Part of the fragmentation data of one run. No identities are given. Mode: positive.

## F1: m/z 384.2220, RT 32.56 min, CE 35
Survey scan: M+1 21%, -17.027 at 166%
(366.2244,100)
(293.7050,20)
(367.0545,17)
(324.7431,16)
(374.8302,11)
(371.9089,7)
(330.3333,6)
(232.2485,5)
(243.2396,4)
(263.2008,4)
(303.0193,4)
(348.0554,3)
(349.2135,3)
(208.1440,3)

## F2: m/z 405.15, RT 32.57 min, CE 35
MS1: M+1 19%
(387.0844,100)
(384.9206,83)
(392.7768,12)
(275.0211,12)
(321.1465,11)
(279.2648,10)
(395.9106,9)
(317.2760,8)
(243.1844,8)
(273.2650,7)
(374.9432,7)
(269.9952,7)
(262.1129,6)
(364.2453,6)

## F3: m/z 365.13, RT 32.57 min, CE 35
(347.2536,100)
(245.1719,17)
(329.2365,14)
(247.0011,7)
(292.1748,7)
(229.1846,3)

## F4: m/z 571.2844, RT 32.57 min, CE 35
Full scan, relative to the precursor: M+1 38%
(205.1072,100)
(487.3741,28)
(553.5525,28)
(552.8825,17)
(391.1491,13)
(562.3420,13)
(529.4105,12)
(509.9288,12)
(408.8298,11)
(459.4447,9)
(287.1836,8)
(559.3810,8)
(540.7705,6)
(517.3557,6)

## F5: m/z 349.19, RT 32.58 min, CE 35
(331.1755,100)
(187.0670,57)
(210.1661,51)
(332.2046,19)
(258.1758,18)
(169.0127,15)
(340.2787,14)
(313.1702,12)
(337.0755,9)
(276.2909,9)
(295.2210,8)
(295.9552,7)
(277.3304,6)
(212.0760,5)

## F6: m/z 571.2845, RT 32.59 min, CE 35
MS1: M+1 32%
(204.9286,100)
(553.1855,44)
(188.1054,35)
(535.3029,6)
(536.2006,5)
(517.2141,5)
(544.3364,5)
(487.2652,4)
(409.3636,4)
(451.4583,4)
(442.3148,4)
(523.2581,4)
(391.1330,3)
(534.5850,3)

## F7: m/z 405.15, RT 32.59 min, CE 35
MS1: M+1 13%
(387.1187,100)
(385.1288,46)
(369.1638,42)
(396.0826,41)
(243.1706,34)
(370.3702,16)
(282.0196,8)
(363.1902,6)
(249.2423,6)
(338.8202,6)
(322.1584,5)
(327.1597,5)
(161.0415,5)
(211.0718,3)

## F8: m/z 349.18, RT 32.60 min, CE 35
(331.1469,100)
(187.0489,56)
(210.0921,33)
(276.2410,19)
(168.9556,12)
(258.1265,11)
(332.1532,8)
(313.1215,5)
(280.2234,4)
(285.1213,4)
(340.1032,4)
(267.9827,3)
(303.2464,3)
(270.9868,3)

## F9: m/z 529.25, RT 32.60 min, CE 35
(367.2280,100)
(511.1819,28)
(349.2480,18)
(247.0622,13)
(331.2304,10)
(229.1154,10)
(493.0820,7)
(313.3581,4)
(456.5096,4)
(438.3002,3)
(201.8976,3)
(271.1211,3)
(350.1678,2)
(420.1805,2)

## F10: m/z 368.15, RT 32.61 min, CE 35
(350.2137,100)
(248.0822,63)
(332.2978,51)
(230.1185,49)
(272.2236,40)
(247.1233,29)
(351.3068,29)
(314.2915,26)
(277.2472,19)
(297.1746,17)
(229.0981,13)
(333.2849,13)
(315.1966,11)
(349.3340,10)

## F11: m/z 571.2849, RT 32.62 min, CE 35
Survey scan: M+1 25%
(205.0572,100)
(188.1173,52)
(553.2872,21)
(391.0692,12)
(367.1221,7)
(409.3912,6)
(561.8450,4)
(535.2791,4)
(559.4205,4)
(544.2255,4)
(480.9675,3)
(541.5945,3)
(348.9937,3)
(555.4401,2)

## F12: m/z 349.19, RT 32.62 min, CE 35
(187.0769,100)
(331.2355,94)
(210.1056,29)
(276.2355,21)
(258.2074,12)
(332.0905,10)
(157.1014,6)
(168.9636,6)
(259.0989,5)
(280.1515,5)
(260.1403,5)
(151.0687,5)
(333.1691,5)
(285.1387,5)

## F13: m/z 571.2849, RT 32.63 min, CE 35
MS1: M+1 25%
(554.3322,100)
(206.0955,80)
(204.9749,78)
(555.3610,41)
(188.1008,36)
(560.5589,32)
(536.2808,24)
(189.1494,20)
(562.9077,20)
(446.2242,19)
(553.7099,19)
(427.1548,17)
(545.1428,17)
(410.2302,16)

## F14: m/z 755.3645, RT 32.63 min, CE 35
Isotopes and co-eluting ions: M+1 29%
(737.3305,100)
(735.2087,21)
(745.8051,17)
(719.3024,15)
(671.1705,14)
(741.2001,11)
(593.4133,10)
(575.4643,9)
(627.3377,8)
(683.6136,8)
(421.8081,8)
(567.5726,8)
(705.6784,7)
(711.0134,7)

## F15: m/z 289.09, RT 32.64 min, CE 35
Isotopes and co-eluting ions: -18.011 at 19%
(271.0993,100)
(253.1396,55)
(126.9240,19)
(222.9370,18)
(243.1996,18)
(199.0779,17)
(235.1195,14)
(229.1577,14)
(169.0983,13)
(204.8633,12)
(163.8599,11)
(280.1720,10)
(207.0867,9)
(259.0571,5)

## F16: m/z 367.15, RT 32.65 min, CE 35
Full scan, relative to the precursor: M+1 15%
(247.0415,100)
(349.2132,70)
(229.0812,59)
(331.1309,38)
(271.1487,36)
(350.2903,30)
(276.0837,22)
(230.1151,17)
(204.9552,15)
(313.1064,13)
(301.1964,10)
(332.1378,9)
(296.2524,9)
(188.0773,9)

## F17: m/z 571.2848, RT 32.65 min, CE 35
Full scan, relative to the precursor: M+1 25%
(205.1353,100)
(554.4389,37)
(392.3202,30)
(410.2504,23)
(206.0752,19)
(290.1672,18)
(310.1265,15)
(344.3926,7)
(446.4008,7)
(519.9050,7)
(322.2253,4)
(518.3292,4)

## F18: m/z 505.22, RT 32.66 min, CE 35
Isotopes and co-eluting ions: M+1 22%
(487.1607,100)
(205.0620,38)
(421.2375,37)
(188.0928,18)
(451.2403,16)
(469.2314,13)
(445.0649,9)
(343.2037,9)
(493.2749,6)
(415.0246,4)
(366.9869,4)
(318.3418,4)
(372.2176,4)
(476.8943,3)

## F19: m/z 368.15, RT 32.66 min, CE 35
(350.1747,100)
(248.0606,80)
(332.1720,55)
(230.1170,46)
(247.0715,38)
(272.1416,34)
(351.1255,33)
(277.2200,24)
(229.0946,18)
(349.3381,17)
(314.2733,15)
(315.2107,12)
(231.1415,12)
(358.7696,11)

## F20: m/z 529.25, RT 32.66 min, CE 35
(367.2380,100)
(511.3375,31)
(349.2415,21)
(247.1170,14)
(331.1924,11)
(229.1371,10)
(493.1192,6)
(188.1167,5)
(301.2144,4)
(271.1958,4)
(313.1877,3)
(510.5607,3)
(276.1590,3)
(205.0570,3)

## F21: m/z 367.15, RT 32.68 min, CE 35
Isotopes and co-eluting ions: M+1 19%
(247.0835,100)
(349.1591,61)
(229.1021,53)
(350.1776,33)
(331.1017,33)
(271.0846,31)
(276.1003,21)
(205.0164,19)
(313.0941,14)
(230.1831,10)
(202.1308,8)
(301.1748,8)
(332.2577,8)
(254.1474,7)

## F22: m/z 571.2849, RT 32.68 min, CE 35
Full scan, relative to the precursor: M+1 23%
(205.0173,100)
(554.0269,54)
(206.0363,52)
(188.0841,44)
(189.0782,37)
(555.2991,19)
(536.2778,17)
(554.6763,13)
(534.2396,10)
(410.0317,9)
(445.9349,7)
(422.2304,7)
(558.3759,7)
(543.7537,6)

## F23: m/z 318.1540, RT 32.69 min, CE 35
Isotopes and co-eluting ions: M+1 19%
(300.9181,100)
(265.0123,93)
(204.9514,67)
(247.0493,52)
(229.0107,26)
(300.2182,23)
(187.0795,10)
(282.7277,9)
(180.0488,6)
(179.0227,5)
(222.9191,3)

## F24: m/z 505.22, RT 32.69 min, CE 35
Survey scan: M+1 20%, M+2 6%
(487.1536,100)
(205.0109,63)
(421.1201,31)
(188.0134,22)
(451.3532,21)
(496.3642,14)
(354.8597,11)
(343.3103,8)
(445.0047,7)
(495.7357,7)
(469.3577,6)
(468.5477,6)
(421.7776,6)
(492.4766,6)

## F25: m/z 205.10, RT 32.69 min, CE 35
(188.0045,100)

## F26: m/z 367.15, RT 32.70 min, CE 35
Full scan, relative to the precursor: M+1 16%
(247.1237,100)
(349.1498,74)
(229.0862,62)
(331.1129,35)
(271.0885,35)
(350.2846,31)
(276.1261,20)
(205.0373,18)
(313.2184,17)
(296.1141,13)
(230.0508,11)
(301.1095,10)
(332.2765,9)
(254.1117,7)

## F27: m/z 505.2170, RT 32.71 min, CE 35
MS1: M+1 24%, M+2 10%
(487.3081,100)
(204.9819,88)
(421.2471,43)
(187.9798,34)
(486.5289,19)
(343.2203,12)
(495.5114,11)
(451.2904,10)
(469.0376,9)
(353.9860,7)
(357.3325,5)
(441.3419,5)
(390.3232,4)
(493.5546,4)

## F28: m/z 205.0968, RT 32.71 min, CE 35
(188.0779,100)

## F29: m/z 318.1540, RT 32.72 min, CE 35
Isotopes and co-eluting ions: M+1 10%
(264.9862,100)
(300.9625,89)
(204.9582,62)
(247.0365,41)
(229.0874,33)
(187.0535,17)
(222.7598,14)
(179.7869,8)
(178.9595,5)
(283.3037,3)
(282.1738,2)
(274.3235,2)
(273.1927,2)

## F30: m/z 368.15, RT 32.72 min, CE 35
(248.2055,100)
(350.1363,85)
(230.2535,62)
(332.1332,49)
(272.0894,47)
(247.1370,35)
(205.2228,24)
(351.1754,20)
(277.1203,20)
(314.2468,19)
(215.9366,16)
(255.2416,12)
(315.1522,12)
(271.0975,11)

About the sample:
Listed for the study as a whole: food metagenome, blank sample
MS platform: LTQ-FT (Thermo Fisher Scientific)
Sample: organism: food metagenome; food: Honey
Study: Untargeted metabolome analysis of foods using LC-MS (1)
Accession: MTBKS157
